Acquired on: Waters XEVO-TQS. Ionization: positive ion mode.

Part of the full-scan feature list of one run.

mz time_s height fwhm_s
268.562 22 1.3e7 16
240.458 66 2.7e7 158
388.528 66 2.5e7 190
362.730 66 2.3e7 28
460.095 66 1.9e7 25
305.628 70 2.8e7 158
832.306 73 1.9e7 22
459.967 76 1.9e7 25
611.289 76 1.9e7 19
611.993 79 1.8e7 16
611.737 79 1.8e7 19
516.490 82 1.8e7 13
516.618 85 1.8e7 25
303.644 89 2.7e7 25
611.865 89 1.7e7 22
515.914 92 2.9e7 70
709.669 98 2.5e7 19
611.993 111 1.7e7 44
610.841 111 1.6e7 66
612.121 111 1.6e7 28
760.939 114 2.6e7 51
686.627 114 2.0e7 32
686.563 114 1.8e7 73
761.835 114 1.4e7 41
760.555 117 2.8e7 51
760.875 117 2.8e7 51
760.811 117 2.7e7 54
761.003 117 2.5e7 54
761.067 117 2.2e7 66
683.362 117 2.2e7 60
761.387 117 1.7e7 57
761.451 117 1.7e7 32
834.610 117 1.7e7 73
757.355 120 2.8e7 51
760.683 120 2.5e7 54
686.499 120 2.3e7 57
687.075 120 1.8e7 60
834.930 120 1.7e7 44
834.866 120 1.6e7 54
388.656 120 1.5e7 155
